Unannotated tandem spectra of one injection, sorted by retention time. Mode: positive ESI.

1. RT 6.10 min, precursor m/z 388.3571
* Masse 283.2610, Int. 100
* Masse 132.0973, Int. 75
* Masse 291.2560, Int. 49
* Masse 269.0858, Int. 47
* Masse 385.7283, Int. 46
* Masse 175.0799, Int. 46
* Masse 166.1286, Int. 45
* Masse 373.2073, Int. 43
* Masse 204.8357, Int. 40
* Masse 386.2288, Int. 39
* Masse 386.3266, Int. 39
* Masse 114.0895, Int. 38
* Masse 353.1169, Int. 38
* Masse 386.0567, Int. 38
* Masse 120.9961, Int. 37
* Masse 299.1680, Int. 36
* Masse 114.9615, Int. 33
* Masse 379.1784, Int. 33

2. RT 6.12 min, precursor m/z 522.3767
* Masse 184.0751, Int. 100
* Masse 227.2044, Int. 76
* Masse 520.3842, Int. 57
* Masse 470.2542, Int. 53
* Masse 519.8116, Int. 46
* Masse 358.2097, Int. 44
* Masse 477.8497, Int. 42
* Masse 133.0871, Int. 42
* Masse 498.4833, Int. 42
* Masse 349.1751, Int. 41
* Masse 104.1086, Int. 39
* Masse 366.1667, Int. 39
* Masse 475.9331, Int. 39
* Masse 162.0093, Int. 38
* Masse 515.4380, Int. 38
* Masse 442.4835, Int. 38
* Masse 183.1682, Int. 37
* Masse 135.1197, Int. 36

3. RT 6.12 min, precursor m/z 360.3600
* Masse 342.3407, Int. 100
* Masse 324.3277, Int. 91
* Masse 358.3302, Int. 84
* Masse 343.2248, Int. 62
* Masse 286.0996, Int. 54
* Masse 153.1591, Int. 53
* Masse 246.2290, Int. 50
* Masse 358.1378, Int. 44
* Masse 211.2421, Int. 43
* Masse 343.1473, Int. 41
* Masse 159.8030, Int. 40
* Masse 266.2531, Int. 39
* Masse 321.1712, Int. 38
* Masse 306.2937, Int. 34
* Masse 358.3754, Int. 34
* Masse 203.9962, Int. 33
* Masse 232.0679, Int. 33
* Masse 341.3029, Int. 33

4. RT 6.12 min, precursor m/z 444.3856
* Masse 382.3314, Int. 100
* Masse 401.1616, Int. 84
* Masse 254.1422, Int. 83
* Masse 373.3878, Int. 73
* Masse 132.1086, Int. 72
* Masse 388.2571, Int. 62
* Masse 300.1669, Int. 59
* Masse 360.1747, Int. 59
* Masse 442.1780, Int. 59
* Masse 298.9855, Int. 58
* Masse 312.0322, Int. 57
* Masse 409.3058, Int. 57
* Masse 439.3787, Int. 57
* Masse 98.0988, Int. 54
* Masse 227.1906, Int. 54
* Masse 418.2927, Int. 54
* Masse 346.8214, Int. 53
* Masse 384.2365, Int. 53

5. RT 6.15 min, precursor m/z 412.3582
* Masse 269.2523, Int. 100
* Masse 397.2889, Int. 91
* Masse 353.2733, Int. 79
* Masse 353.0123, Int. 78
* Masse 321.8315, Int. 75
* Masse 111.0836, Int. 73
* Masse 293.2122, Int. 72
* Masse 355.1617, Int. 69
* Masse 351.2161, Int. 68
* Masse 395.3160, Int. 68
* Masse 135.1175, Int. 66
* Masse 274.1662, Int. 66
* Masse 309.2894, Int. 66
* Masse 410.3575, Int. 66
* Masse 232.7810, Int. 65
* Masse 240.9028, Int. 65
* Masse 277.7862, Int. 65
* Masse 295.2501, Int. 65

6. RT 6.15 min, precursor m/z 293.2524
* Masse 161.1357, Int. 100
* Masse 160.1307, Int. 82
* Masse 115.0575, Int. 77
* Masse 142.1203, Int. 47
* Masse 129.9878, Int. 46
* Masse 145.1157, Int. 45
* Masse 274.2156, Int. 42
* Masse 291.1949, Int. 42
* Masse 105.0720, Int. 41
* Masse 159.9516, Int. 39
* Masse 275.2051, Int. 37
* Masse 179.1053, Int. 36
* Masse 135.1106, Int. 35
* Masse 193.1254, Int. 22

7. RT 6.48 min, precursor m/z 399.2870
* Masse 309.2805, Int. 100
* Masse 397.7411, Int. 96
* Masse 397.2239, Int. 91
* Masse 394.2325, Int. 61
* Masse 308.7785, Int. 54
* Masse 97.1001, Int. 53
* Masse 164.0930, Int. 53
* Masse 193.1612, Int. 51
* Masse 354.7004, Int. 51
* Masse 397.2531, Int. 51
* Masse 373.7032, Int. 49
* Masse 219.2180, Int. 48
* Masse 272.1597, Int. 48
* Masse 380.3456, Int. 48
* Masse 382.3664, Int. 48
* Masse 137.0512, Int. 47
* Masse 207.9892, Int. 45
* Masse 263.1319, Int. 44

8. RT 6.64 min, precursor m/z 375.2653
* Masse 373.3537, Int. 100
* Masse 106.0861, Int. 23
* Masse 229.8118, Int. 19
* Masse 195.1161, Int. 17
* Masse 362.2057, Int. 16
* Masse 372.3423, Int. 16
* Masse 342.2595, Int. 16
* Masse 169.1975, Int. 15
* Masse 199.1086, Int. 15
* Masse 373.2690, Int. 14
* Masse 335.2272, Int. 13
* Masse 262.9834, Int. 13
* Masse 355.2928, Int. 13
* Masse 373.2976, Int. 12
* Masse 265.1048, Int. 12
* Masse 282.3219, Int. 12
* Masse 311.2868, Int. 11
* Masse 319.1557, Int. 11

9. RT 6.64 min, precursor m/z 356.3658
* Masse 338.3415, Int. 100
* Masse 339.3465, Int. 25
* Masse 308.3323, Int. 15
* Masse 138.8651, Int. 12
* Masse 303.3023, Int. 12
* Masse 321.3495, Int. 12
* Masse 279.2341, Int. 11
* Masse 354.2658, Int. 11
* Masse 340.3455, Int. 10
* Masse 341.3360, Int. 10
* Masse 247.1542, Int. 10
* Masse 108.0775, Int. 10
* Masse 176.1030, Int. 9
* Masse 216.1000, Int. 9
* Masse 113.0596, Int. 9
* Masse 117.0534, Int. 9
* Masse 295.2841, Int. 8
* Masse 299.2711, Int. 8

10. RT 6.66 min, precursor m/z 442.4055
* Masse 309.2754, Int. 100
* Masse 315.1807, Int. 83
* Masse 210.1152, Int. 73
* Masse 440.3736, Int. 70
* Masse 133.0850, Int. 61
* Masse 340.2123, Int. 58
* Masse 188.1059, Int. 57
* Masse 435.2924, Int. 54
* Masse 323.3022, Int. 50
* Masse 409.7574, Int. 50
* Masse 118.9429, Int. 49
* Masse 276.1570, Int. 48
* Masse 329.1812, Int. 46
* Masse 173.0819, Int. 45
* Masse 268.7172, Int. 45
* Masse 440.4394, Int. 45
* Masse 155.0839, Int. 44
* Masse 193.1559, Int. 43

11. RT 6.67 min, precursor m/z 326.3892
* Masse 286.2817, Int. 100
* Masse 171.1005, Int. 64
* Masse 265.2492, Int. 59
* Masse 283.1522, Int. 59
* Masse 324.3596, Int. 59
* Masse 308.3244, Int. 57
* Masse 285.2746, Int. 54
* Masse 314.1206, Int. 54
* Masse 155.9401, Int. 51
* Masse 283.2727, Int. 49
* Masse 229.0916, Int. 42
* Masse 311.2948, Int. 42
* Masse 324.1529, Int. 35
* Masse 295.3632, Int. 26
* Masse 324.3249, Int. 25
* Masse 161.1621, Int. 6

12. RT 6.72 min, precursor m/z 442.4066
* Masse 309.2800, Int. 100
* Masse 92.1201, Int. 31
* Masse 315.1797, Int. 31
* Masse 298.0094, Int. 28
* Masse 99.0493, Int. 27
* Masse 440.4311, Int. 26
* Masse 422.2874, Int. 25
* Masse 227.1980, Int. 24
* Masse 275.9024, Int. 24
* Masse 440.3253, Int. 23
* Masse 409.7782, Int. 23
* Masse 192.1229, Int. 22
* Masse 161.9310, Int. 22
* Masse 183.1092, Int. 22
* Masse 341.0755, Int. 22
* Masse 398.1942, Int. 22
* Masse 173.1003, Int. 21
* Masse 440.5188, Int. 21

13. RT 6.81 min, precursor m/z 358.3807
* Masse 340.3567, Int. 100
* Masse 342.3559, Int. 18
* Masse 322.3418, Int. 17
* Masse 341.3572, Int. 16
* Masse 356.2925, Int. 14
* Masse 310.3463, Int. 13
* Masse 172.1669, Int. 13
* Masse 323.3637, Int. 12
* Masse 255.2448, Int. 11
* Masse 253.2520, Int. 11
* Masse 254.0666, Int. 11
* Masse 339.3615, Int. 11
* Masse 139.0695, Int. 10
* Masse 119.0884, Int. 10
* Masse 339.1966, Int. 10
* Masse 299.2614, Int. 9
* Masse 341.2191, Int. 9
* Masse 296.3362, Int. 9

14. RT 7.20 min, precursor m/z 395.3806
* Masse 393.2239, Int. 100
* Masse 353.2074, Int. 75
* Masse 239.1797, Int. 70
* Masse 131.0862, Int. 68
* Masse 187.1547, Int. 68
* Masse 119.0885, Int. 63
* Masse 123.1246, Int. 58
* Masse 301.0613, Int. 58
* Masse 366.0115, Int. 58
* Masse 386.7068, Int. 58
* Masse 353.2673, Int. 56
* Masse 105.0701, Int. 53
* Masse 354.8625, Int. 53
* Masse 276.2830, Int. 51
* Masse 287.2830, Int. 48
* Masse 377.3237, Int. 47
* Masse 200.1607, Int. 46
* Masse 310.2287, Int. 46

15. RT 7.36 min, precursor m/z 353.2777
* Masse 351.2505, Int. 100
* Masse 313.2888, Int. 89
* Masse 338.3388, Int. 81
* Masse 313.1787, Int. 80
* Masse 300.2333, Int. 62
* Masse 295.2042, Int. 60
* Masse 236.2099, Int. 57
* Masse 117.0688, Int. 55
* Masse 219.8732, Int. 55
* Masse 311.1534, Int. 55
* Masse 295.2918, Int. 53
* Masse 181.0766, Int. 51
* Masse 259.1290, Int. 49
* Masse 336.3040, Int. 49
* Masse 330.3744, Int. 48
* Masse 149.1326, Int. 47
* Masse 156.9933, Int. 47
* Masse 77.9629, Int. 46

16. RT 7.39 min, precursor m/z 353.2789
* Masse 330.9749, Int. 100
* Masse 336.3147, Int. 70
* Masse 313.2011, Int. 67
* Masse 351.2488, Int. 64
* Masse 85.9212, Int. 56
* Masse 338.3441, Int. 56
* Masse 111.1173, Int. 54
* Masse 311.2003, Int. 51
* Masse 351.2802, Int. 51
* Masse 237.2263, Int. 49
* Masse 272.2457, Int. 49
* Masse 311.1512, Int. 49
* Masse 331.3029, Int. 46
* Masse 161.0612, Int. 45
* Masse 151.0733, Int. 43
* Masse 162.8035, Int. 43
* Masse 201.0232, Int. 43
* Masse 338.3177, Int. 43

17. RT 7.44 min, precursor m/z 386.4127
* Masse 368.3888, Int. 100
* Masse 369.3866, Int. 29
* Masse 370.3891, Int. 13
* Masse 350.3781, Int. 13
* Masse 338.3753, Int. 11
* Masse 244.2943, Int. 10
* Masse 95.0873, Int. 10
* Masse 338.1750, Int. 10
* Masse 384.6551, Int. 10
* Masse 347.0262, Int. 9
* Masse 125.0933, Int. 9
* Masse 375.1328, Int. 8
* Masse 173.1607, Int. 8
* Masse 269.9946, Int. 8
* Masse 296.3357, Int. 8
* Masse 339.1784, Int. 8
* Masse 199.1681, Int. 7
* Masse 164.9205, Int. 7

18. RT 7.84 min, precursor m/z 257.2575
* Masse 109.1022, Int. 100
* Masse 134.0788, Int. 95
* Masse 103.0765, Int. 74
* Masse 131.0293, Int. 62
* Masse 118.0959, Int. 61
* Masse 173.1372, Int. 58
* Masse 237.2294, Int. 56
* Masse 214.2440, Int. 32
* Masse 241.9825, Int. 9

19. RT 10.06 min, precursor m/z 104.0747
* Masse 95.2461, Int. 100

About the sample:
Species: Homo sapiens
Acquired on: maXis
Extract: ethanol-water (1:1)
Clinical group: healthy
Method: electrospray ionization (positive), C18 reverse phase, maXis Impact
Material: skin swab
Title: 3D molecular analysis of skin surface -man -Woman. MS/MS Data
